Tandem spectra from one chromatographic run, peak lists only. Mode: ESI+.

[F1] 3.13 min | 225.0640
50-100%: 179.0603
10-50%: 171.0547, 178.0296, 180.0586, 207.0567
0-10%: 97.9412, 116.9717, 120.0386, 120.9482, 138.0950, 152.0463, 166.9612, 170.0641, 178.9637, 181.0847, 191.0831, 196.0849, 197.0712, 208.0628, 209.1117

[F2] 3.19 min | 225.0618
50-100%: 179.0582, 207.0551
10-50%: 120.0454, 152.0503, 171.0544, 178.0341, 180.0599, 181.0661, 197.0713
0-10%: 149.0215, 150.0426, 153.0426, 174.9866, 206.0075, 208.0670, 225.0628

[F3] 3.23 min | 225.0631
50-100%: 179.0592
10-50%: 180.0609, 207.0549, 208.0635, 225.0609
0-10%: 101.9491, 128.0486, 130.0389, 151.0437, 152.0455, 153.0400, 170.0616, 171.0544, 172.0563, 174.9866, 178.0355, 181.0673, 194.0815, 197.0714

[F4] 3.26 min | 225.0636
50-100%: 179.0596
10-50%: 152.0492, 180.0643, 197.0698, 207.0579, 208.0560, 225.0621
0-10%: 115.0563, 120.0456, 128.0454, 129.0499, 130.0327, 142.9762, 151.0596, 153.0403, 158.0564, 170.0608, 171.0579, 181.0676, 185.0779, 206.0261, 223.1949

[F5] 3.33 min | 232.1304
50-100%: 159.0650, 186.0934, 232.1334
10-50%: 158.0591, 160.0683, 162.0518, 172.0734, 175.0619, 187.0930
0-10%: 116.0479, 130.0648, 134.0576, 144.0434, 145.0471, 146.0719, 147.0673, 148.0739, 163.0637, 173.0818, 176.0667, 177.0417, 214.1186

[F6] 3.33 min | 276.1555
50-100%: 258.1483
10-50%: 159.0693, 160.0748, 175.0584, 176.0642, 212.1087, 259.1521
0-10%: 102.9686, 162.0479, 163.0556, 166.0646, 168.0749, 172.0732, 174.0521, 183.0628, 188.0728, 198.0908, 201.0880, 229.1283, 234.9442, 252.9205, 274.1553

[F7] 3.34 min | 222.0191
50-100%: 179.0587
10-50%: 153.0509, 176.0196, 197.0717, 207.0542, 222.0176
0-10%: 130.0365, 132.0357, 137.9975, 176.1354, 178.9575, 195.0331, 215.9600

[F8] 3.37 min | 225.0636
50-100%: 179.0596
10-50%: 180.0617, 207.0550, 225.0665
0-10%: 128.0506, 152.0480, 153.0446, 170.0589, 171.0546, 181.0724, 197.0698, 208.0590

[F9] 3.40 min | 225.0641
50-100%: 179.0605
10-50%: 180.0616, 207.0556, 225.0660
0-10%: 152.0485, 153.0473, 170.0594, 171.0565, 197.0705, 208.0594

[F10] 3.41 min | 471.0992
50-100%: 247.0492
10-50%: 248.0475, 253.0529
0-10%: 138.1252, 168.0340, 174.0526, 189.0712, 207.0525, 227.1360, 230.1858, 241.0117, 249.1340, 254.0577, 260.1594, 262.0545, 265.0658, 275.0985, 289.0163, 291.1115, 292.9851, 304.3307, 425.5141

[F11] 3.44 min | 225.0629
50-100%: 179.0602
10-50%: 180.0632, 207.0553
0-10%: 129.0357, 152.0504, 153.0483, 159.0680, 170.0618, 171.0550, 172.0775, 178.0529, 181.0729, 184.0883, 185.0782, 189.0448, 193.9579, 197.0699, 198.0718, 207.1534, 208.0584

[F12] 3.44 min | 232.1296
50-100%: 175.0623, 232.1331
10-50%: 146.0548, 147.0684
0-10%: 118.0499, 130.0659, 133.0528, 159.0656, 162.0564, 176.0703, 189.0759, 230.1537

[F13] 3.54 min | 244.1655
50-100%: 159.0680, 244.1682
10-50%: 160.0699, 172.0765, 184.0705, 242.1598
0-10%: 116.0568, 144.0454, 147.0830, 148.0587, 158.0565, 173.0789, 175.0556, 185.0889, 186.0539, 200.9527

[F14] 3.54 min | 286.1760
50-100%: 159.0685, 198.0889, 286.1779
10-50%: 126.0554, 145.0493, 156.0754, 158.0672, 160.0734, 162.0537, 172.0756, 174.0564, 175.0594, 176.0666, 183.0654, 184.0734, 186.0607, 187.0665, 188.0695, 199.0927, 242.1607, 270.1813, 277.3252

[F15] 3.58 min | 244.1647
50-100%: 159.0672, 244.1687
10-50%: 172.0791, 175.0618, 242.1531
0-10%: 130.0657, 134.9522, 144.0377, 145.0521, 147.1062, 157.0963, 158.0534, 160.0707, 162.0512, 163.0558, 173.0849, 174.0558, 184.0772, 185.0867, 186.0849, 188.0808, 215.0807

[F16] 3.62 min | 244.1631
50-100%: 159.0659, 172.0760
10-50%: 146.0564, 158.0643, 160.0750, 174.0446, 175.0613, 184.0792, 242.1511
0-10%: 86.0562, 93.0581, 107.0507, 130.0655, 144.0375, 145.0516, 147.0719, 168.0749, 169.0762, 173.0897, 186.0898, 213.0752, 214.1186

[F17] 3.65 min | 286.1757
50-100%: 159.0651, 198.0867
10-50%: 77.0345, 119.0699, 128.0710, 134.0576, 155.0656, 158.0644, 160.0706, 168.0785, 172.0803, 174.0601, 175.0670, 183.0665, 184.0786, 185.0865, 199.0906, 212.1058, 226.1472, 230.1233, 268.1668, 270.1826

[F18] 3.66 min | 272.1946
50-100%: 159.0677, 172.0744, 184.0743, 270.1850
10-50%: 140.0343, 147.0596, 168.0788, 175.0607, 185.0893, 186.0879, 187.0879, 188.0729, 212.1142
0-10%: 120.0456, 148.0585, 154.0670, 160.0762, 173.0827, 176.0678, 199.1228, 240.1412, 247.9979

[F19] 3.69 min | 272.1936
50-100%: 272.1974
10-50%: 159.0669, 172.0759, 184.0752, 185.0801, 186.0811, 270.1865
0-10%: 95.0424, 146.0602, 158.0645, 160.0621, 161.0758, 170.0808, 173.0782, 175.0572, 188.0468, 189.0667, 190.1417, 198.0895, 229.1672, 249.9593, 252.0497

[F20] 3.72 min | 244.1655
50-100%: 244.1686
10-50%: 159.0668, 172.0749
0-10%: 130.0439, 141.0697, 146.0566, 147.0830, 158.0565, 160.0729, 167.0767, 173.0742, 175.0583, 182.0726, 184.0738, 185.0817, 186.0556, 187.0953, 198.0896, 200.1042, 200.9346, 231.1012, 242.1533

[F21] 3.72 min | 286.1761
50-100%: 270.1863, 286.1792
10-50%: 159.0658, 162.0562, 172.0768, 174.0824, 175.0607, 184.0758, 186.0545, 188.0681, 198.0883
0-10%: 156.0913, 158.0585, 176.0764, 183.0671, 199.1030, 200.0912, 212.1049, 226.1244, 246.9352, 266.1562, 277.0067

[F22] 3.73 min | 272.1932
50-100%: 159.0656, 172.0770, 184.0760, 185.0826, 270.1865
10-50%: 95.0611, 130.0613, 131.0635, 168.0834, 173.0866, 175.0629, 198.0896, 210.0901
0-10%: 124.0382, 146.0643, 160.0617, 178.0527, 186.0951, 199.0956, 226.1569, 227.1069, 228.1359

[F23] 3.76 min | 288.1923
50-100%: 159.0673, 270.1861
10-50%: 160.0703, 172.0754, 184.0740, 198.0907, 271.1863, 286.1796
0-10%: 144.0817, 158.0589, 162.0560, 173.0817, 175.0564, 183.0714, 185.0823, 186.0871, 199.0973, 200.1106, 204.9113, 210.0990, 212.1087, 214.1133

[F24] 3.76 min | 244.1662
50-100%: 159.0670, 244.1698
10-50%: 172.0776, 173.0762, 175.0646, 184.0749
0-10%: 70.0613, 120.0455, 121.0463, 144.0451, 158.0614, 160.0709, 167.0764, 170.0557, 174.0605, 176.0677, 183.0887, 186.0917, 188.0728, 200.9434, 213.0845, 242.1539

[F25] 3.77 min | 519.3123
50-100%: 260.1646
10-50%: 258.1489, 261.1666
0-10%: 159.0636, 198.0803, 199.1043, 227.0874, 259.1528, 262.0848, 262.1735, 272.1583, 293.1808, 294.2076, 315.9135, 332.3919, 351.0177, 359.1743, 448.1184

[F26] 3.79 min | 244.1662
50-100%: 244.1688
10-50%: 159.0687, 172.0760, 184.0742, 242.1477
0-10%: 83.0437, 109.1380, 134.0573, 147.0699, 153.0636, 158.0560, 160.0721, 161.0673, 168.0829, 174.0589, 175.0604, 176.0759, 185.0791, 186.0867, 188.0813, 200.1126, 202.0922

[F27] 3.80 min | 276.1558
50-100%: 175.0634, 274.1793
10-50%: 159.0685, 172.0729, 188.0645
0-10%: 130.0653, 132.0428, 146.0599, 147.0632, 158.0600, 187.0860, 189.0791, 191.0563, 194.9081, 200.9431, 202.0813, 230.9358, 234.0068, 234.9536, 235.0708, 241.1096, 276.1567

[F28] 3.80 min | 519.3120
50-100%: 260.1643
10-50%: 258.1469, 261.1653
0-10%: 70.0612, 178.9975, 184.0730, 237.1865, 259.1487, 262.1669, 272.1684, 282.9036, 285.1703, 288.2138, 297.1225, 325.1219, 343.8894, 378.2039, 379.2086, 381.9817, 384.1399, 391.2308, 396.2014

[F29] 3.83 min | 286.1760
50-100%: 184.0735, 286.1764
10-50%: 158.0602, 159.0658, 162.0516, 171.0679, 172.0789, 174.0558, 175.0619, 176.0655, 183.0682, 186.0777, 188.0640, 198.0887, 202.0834, 268.1769, 270.1877
0-10%: 215.1364, 229.0703, 240.1378, 254.1551, 284.1853

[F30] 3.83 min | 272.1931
50-100%: 159.0668, 184.0755, 270.1836
10-50%: 119.0802, 160.0660, 162.0542, 172.0759, 173.0779, 178.0493, 185.0817, 186.0930
0-10%: 130.0696, 141.0098, 146.0564, 156.0751, 168.0795, 169.0552, 175.0647, 189.0004, 198.0876, 202.0620, 240.0421

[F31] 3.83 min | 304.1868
50-100%: 286.1819
10-50%: 159.0683, 172.0785, 175.0669, 284.1550, 287.1820
0-10%: 117.0337, 120.0455, 130.0582, 134.0427, 160.0740, 163.0555, 171.9477, 176.0719, 184.0710, 188.0727, 188.9742, 198.0802, 214.0812, 238.1203, 256.1778, 283.8589

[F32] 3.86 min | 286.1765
50-100%: 184.0754, 198.0905, 286.1801
10-50%: 158.0605, 159.0663, 162.0509, 172.0757, 183.0647, 185.0807, 186.0558, 188.0746
0-10%: 130.0590, 133.0851, 144.0375, 154.0670, 157.0722, 170.0916, 173.0754, 174.0636, 175.0596, 228.1356, 240.1497

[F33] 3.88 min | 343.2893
50-100%: 240.2331
10-50%: 183.1759, 241.2371
0-10%: 82.0708, 123.1310, 165.1623, 204.0546, 206.1084, 324.2267, 326.1808, 327.1139, 328.1638, 335.1567

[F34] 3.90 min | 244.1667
50-100%: 159.0676, 244.1695
10-50%: 160.0722, 172.0759, 186.0559
0-10%: 107.0771, 127.0950, 130.0628, 132.0724, 139.0403, 156.0513, 161.0757, 173.0864, 174.0778, 175.0588, 183.1233, 184.0733, 189.1145, 214.1280, 216.0912, 228.1357, 242.1661

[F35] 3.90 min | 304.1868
50-100%: 286.1816
10-50%: 159.0651, 198.0901, 287.1835
0-10%: 145.0491, 158.0607, 160.0766, 162.0528, 172.0740, 173.0741, 174.0531, 175.0646, 176.0718, 177.0722, 183.0673, 184.0755, 185.0771, 186.0556, 212.1116, 240.1432, 287.2953, 304.1901

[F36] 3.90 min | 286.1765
50-100%: 159.0660, 198.0914, 286.1791
10-50%: 158.0600, 162.0521, 172.0765, 174.0553, 175.0639, 183.0635, 184.0720, 185.0841, 186.0828, 199.0930
0-10%: 130.0678, 155.0020, 176.0672, 181.0933, 188.0684, 202.0777, 210.0948, 226.1184, 268.1667

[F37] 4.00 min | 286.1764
50-100%: 159.0683, 172.0727, 184.0746, 198.0917
10-50%: 146.0622, 147.0603, 158.0574, 160.0704, 162.0549, 173.0822, 174.0546, 175.0631, 176.0730, 183.0661, 185.0854, 186.0582, 188.0750, 199.0871, 212.1125, 240.1382, 254.1595, 284.1948

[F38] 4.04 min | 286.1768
50-100%: 159.0671, 184.0741, 198.0923, 286.1793
10-50%: 146.0592, 158.0591, 162.0567, 172.0746, 175.0608, 183.0696, 185.0809, 186.0628, 188.0699, 199.0964, 212.1068, 226.1263
0-10%: 132.0428, 173.0871, 174.0547, 200.0799, 240.1365, 244.1673

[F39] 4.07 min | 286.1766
50-100%: 159.0666, 184.0760, 198.0915
10-50%: 156.0796, 158.0598, 160.0697, 162.0559, 172.0762, 174.0552, 175.0634, 183.0678, 185.0789, 186.0876, 188.0716, 199.0977, 212.1092, 240.1401, 270.1869
0-10%: 147.0690, 176.0664, 210.0923, 226.1198

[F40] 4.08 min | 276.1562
50-100%: 175.0608, 274.1822
10-50%: 132.0421, 146.0609, 147.0674, 159.0689, 160.0615, 162.0549, 172.0730, 173.0822, 176.0686, 178.0479, 186.0896, 188.0699, 202.0877
0-10%: 79.0164, 174.0797, 187.0898, 189.0770, 203.0908, 233.0627, 251.0590

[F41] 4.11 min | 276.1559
50-100%: 175.0620, 274.1798
10-50%: 147.0663, 159.0651, 176.0666, 188.0687, 202.0849, 276.1561
0-10%: 118.0635, 130.0657, 146.0596, 161.0699, 162.0550, 172.0797, 174.0495, 186.0893, 188.9744, 200.1041, 216.1007, 230.1178, 258.1477, 273.2026

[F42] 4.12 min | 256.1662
50-100%: 146.0574, 159.0656, 175.0612, 186.0547, 188.0730, 256.1665
10-50%: 104.0516, 147.0674, 172.0775, 173.0781, 174.0556, 177.0673, 179.9629, 184.0786, 185.0800, 187.0570, 187.1824, 189.0708, 198.0984, 200.0680, 201.0755, 202.0849

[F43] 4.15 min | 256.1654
50-100%: 175.0623, 186.0582
10-50%: 146.0611, 147.0681, 159.0663, 172.0772, 184.0724, 185.0803, 188.0737
0-10%: 92.0280, 134.9373, 158.0564, 161.0515, 170.0838, 176.0645, 187.0516, 189.0764, 195.1133, 198.0971, 200.0999, 201.0791, 214.1188

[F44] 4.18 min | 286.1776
50-100%: 286.1813
10-50%: 158.0600, 159.0668, 162.0551, 172.0766, 175.0629, 184.0762, 185.0821, 186.0791, 198.0917
0-10%: 130.0641, 146.0592, 156.0759, 160.0703, 176.0679, 183.0672, 199.0959, 200.0740, 202.0815, 212.1054, 226.1226, 240.1381

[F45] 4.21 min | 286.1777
50-100%: 159.0683, 184.0754, 198.0901, 286.1805
10-50%: 158.0589, 160.0742, 162.0533, 172.0744, 175.0624, 176.0675, 183.0679, 186.0857, 188.0688, 199.0943, 212.1066
0-10%: 156.0769, 174.0553, 185.0805, 200.1023, 226.1250, 240.1378, 268.1713

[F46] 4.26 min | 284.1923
50-100%: 184.0748, 198.0905
10-50%: 146.0580, 158.0613, 159.0655, 160.0747, 162.0530, 172.0758, 175.0620, 183.0674, 185.0813, 186.0593, 188.0701, 212.1066, 240.1371
0-10%: 171.0694, 173.0763, 174.0551, 196.0712, 202.0850, 226.1236, 268.1660

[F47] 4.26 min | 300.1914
50-100%: 298.2146, 300.1944
10-50%: 158.0622, 159.0672, 172.0761, 173.0811, 175.0617, 184.0698, 186.0864, 187.0604, 198.0895, 225.1132, 228.0973
0-10%: 110.0592, 111.0377, 162.0480, 171.0631, 185.0838, 202.0746, 214.1188, 227.1357, 230.1234

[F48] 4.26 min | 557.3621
50-100%: 270.1851, 272.2033, 288.1967
10-50%: 271.1912, 286.1780, 287.1799
0-10%: 91.9608, 145.0569, 201.0701, 202.0837, 263.1490, 273.1981, 277.0279, 281.8333, 284.1689, 289.1911, 290.2091, 294.1751, 325.0079, 329.8058, 362.2617, 504.1034

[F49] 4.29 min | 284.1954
50-100%: 159.0691, 184.0757, 198.0923
10-50%: 146.0570, 158.0591, 160.0720, 162.0539, 172.0743, 174.0548, 175.0610, 183.0695, 185.0810, 186.0588, 188.0682, 202.0848, 226.1227, 240.1387, 284.1992
0-10%: 173.0790, 176.0698, 210.0892, 212.1048

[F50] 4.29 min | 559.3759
50-100%: 270.1840, 272.1997, 286.1812, 288.1958
10-50%: 271.1866, 273.2072, 287.1831, 289.1976
0-10%: 159.0678, 160.0743, 183.1062, 189.0972, 241.0806, 254.0879, 259.1627, 285.2357, 298.2212, 310.1848, 341.1653, 357.9919, 395.1375, 409.1850

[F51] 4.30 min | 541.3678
50-100%: 270.1849, 272.2018
10-50%: 271.1923, 273.1986, 286.1831
0-10%: 162.9907, 170.0559, 184.0735, 191.0216, 219.9880, 255.9404, 262.0232, 268.1609, 284.2032, 288.1930, 311.1398, 314.1264, 325.0769, 375.9893, 395.4828, 442.4698, 507.5009

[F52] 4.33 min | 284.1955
50-100%: 184.0747, 198.0912
10-50%: 158.0599, 159.0688, 160.0753, 162.0558, 172.0767, 174.0534, 175.0627, 183.0678, 185.0809, 186.0573, 212.1072, 240.1384
0-10%: 146.0594, 173.0794, 176.0690, 188.0697, 199.0936, 202.0875, 226.1233, 254.1547

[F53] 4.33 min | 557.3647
50-100%: 270.1840, 272.1990
10-50%: 271.1872, 273.2051, 286.1803, 287.1837, 288.1984, 289.1917
0-10%: 159.0677, 162.0524, 179.9372, 184.0734, 198.0895, 199.0865, 202.0837, 227.1260, 241.0806, 274.2024, 335.2572, 410.9791, 478.3375, 487.1464

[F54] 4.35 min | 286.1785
50-100%: 159.0681, 198.0916, 286.1823
10-50%: 158.0596, 162.0547, 172.0763, 175.0619, 183.0680, 184.0758, 185.0825, 199.0952
0-10%: 130.0632, 146.0589, 156.0797, 160.0724, 174.0552, 186.0813, 188.0701, 196.0750, 212.1057, 226.1236, 240.1373

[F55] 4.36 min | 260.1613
50-100%: 175.0615, 260.1646
10-50%: 147.0665, 186.0545, 258.1508
0-10%: 117.0546, 129.0500, 140.0495, 146.0602, 148.0701, 158.0597, 159.0678, 174.0506, 176.0681, 187.0591, 188.0670, 189.0737, 190.0864, 200.0637, 228.1359

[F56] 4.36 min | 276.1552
50-100%: 175.0615, 274.1856
10-50%: 147.0675, 176.0639, 188.0738, 202.0837, 273.2038
0-10%: 98.9722, 146.0583, 159.0653, 160.0686, 161.1082, 162.0643, 170.9548, 173.0782, 174.0794, 174.9786, 190.0802, 204.0730, 214.0909, 231.0914, 249.1839

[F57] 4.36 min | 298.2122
50-100%: 159.0680, 172.0756
10-50%: 142.0631, 142.9991, 173.0839, 174.0439, 184.0720, 186.0881, 198.0924, 214.0816, 237.0792, 296.1983
0-10%: 79.9711, 158.0550, 170.0642, 177.0419, 189.0709, 197.1666, 200.1089, 225.1133, 240.2303, 246.1645

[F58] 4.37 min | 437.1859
50-100%: 124.9913, 166.0319, 185.0086, 227.0877, 236.0792, 245.0357, 256.9714, 262.0748, 301.0145, 304.1239, 357.1602, 391.1350
10-50%: 302.1658, 333.9980, 434.3952

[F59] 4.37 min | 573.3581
50-100%: 286.1805
10-50%: 287.1868, 288.1959
0-10%: 160.0910, 198.0911, 202.0806, 289.2059

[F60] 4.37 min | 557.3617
50-100%: 270.1855, 272.2005, 286.1817
10-50%: 287.1831, 288.1942
0-10%: 161.0758, 172.0650, 175.0545, 184.0932, 186.0855, 198.0935, 211.1446, 259.0703, 269.1700, 271.1940, 273.1991, 286.3588, 289.1969, 290.1853, 338.1228, 478.4491, 512.9434

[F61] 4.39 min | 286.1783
50-100%: 159.0680, 198.0922, 286.1816
10-50%: 158.0591, 160.0732, 162.0546, 172.0752, 175.0621, 183.0678, 184.0750, 185.0805, 186.0815, 199.0952
0-10%: 146.0587, 156.0759, 174.0554, 176.0707, 188.0695, 200.0996, 212.1061, 226.1226, 240.1389

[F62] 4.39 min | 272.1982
50-100%: 159.0681, 184.0756, 270.1867
10-50%: 172.0760, 175.0641, 185.0827
0-10%: 130.0644, 146.0566, 147.0662, 158.0600, 160.0708, 168.0789, 169.0818, 173.0810, 186.0877, 187.0901, 188.0693, 198.0912, 199.0957

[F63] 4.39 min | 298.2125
50-100%: 298.2165
10-50%: 159.0669, 172.0729, 173.0797, 296.2014
0-10%: 92.0464, 146.0566, 158.0564, 160.0722, 162.0582, 175.0528, 176.0644, 181.0848, 184.0734, 185.0866, 186.0822, 198.0824, 199.0980, 209.0934, 210.0900, 212.1035, 214.1224

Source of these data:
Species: Pseudomonas aeruginosa
Acquired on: microTOF LC
Study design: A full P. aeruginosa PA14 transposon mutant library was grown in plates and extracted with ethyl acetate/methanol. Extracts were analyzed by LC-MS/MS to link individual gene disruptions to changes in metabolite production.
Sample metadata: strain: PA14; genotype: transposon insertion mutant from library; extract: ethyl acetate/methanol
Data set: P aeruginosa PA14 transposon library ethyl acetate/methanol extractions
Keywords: proteomics
